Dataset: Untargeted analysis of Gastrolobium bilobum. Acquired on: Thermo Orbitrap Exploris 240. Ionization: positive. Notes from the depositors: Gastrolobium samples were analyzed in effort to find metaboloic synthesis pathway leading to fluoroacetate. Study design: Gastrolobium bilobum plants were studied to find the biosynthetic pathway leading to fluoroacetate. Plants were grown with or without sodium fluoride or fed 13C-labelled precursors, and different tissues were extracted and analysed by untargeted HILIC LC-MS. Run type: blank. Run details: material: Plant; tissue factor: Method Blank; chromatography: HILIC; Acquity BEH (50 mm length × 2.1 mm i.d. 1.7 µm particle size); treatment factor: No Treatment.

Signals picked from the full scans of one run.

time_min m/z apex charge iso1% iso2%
0.16 569.406 2.3e7 1 36 9
0.16 351.235 6.0e6 1 21 5
0.16 586.432 4.7e6 1 40 8
0.16 67.042 4.3e6 - - -
0.16 80.037 2.9e6 1 5 -
0.16 207.138 2.7e6 1 16 -
0.17 366.373 3.1e6 1 24 -
0.17 56.049 2.5e6 - - -
0.17 338.342 2.1e8 1 24 3
0.17 226.180 5.8e7 1 13 -
0.17 244.191 3.9e7 1 13 1
0.17 209.154 2.7e7 1 12 -
0.17 173.132 1.3e7 1 13 -
0.17 191.143 9.8e6 1 13 -
0.17 209.178 9.2e6 1 13 -
0.17 198.185 9.0e6 1 10 -
0.17 208.170 7.6e6 - - -
0.17 163.148 4.8e6 1 12 -
0.17 254.211 2.6e6 - - -
0.17 310.310 8.9e6 1 22 -
0.17 444.379 6.3e6 1 23 5
0.17 675.676 6.1e6 1 51 12
0.17 227.164 3.4e6 1 12 -
0.17 430.364 2.8e6 1 29 -
0.17 386.327 2.5e6 - - -
0.17 354.337 2.7e7 1 24 3
0.18 352.321 4.3e7 1 24 -
0.18 54.034 3.2e7 1 5 -
0.18 59.060 2.3e7 - - -
0.18 324.290 6.8e6 1 21 -
0.18 391.291 6.3e6 1 31 -
0.18 326.305 3.7e6 1 20 -
0.18 95.060 3.3e6 1 10 10
0.18 369.246 2.7e6 1 23 -
0.18 380.337 2.7e6 1 20 28
0.18 410.374 2.7e6 1 29 -
0.18 336.326 9.3e7 1 24 -
0.18 81.045 1.6e7 - - -
0.18 334.310 6.5e6 1 21 -
0.18 412.390 5.0e6 1 25 4
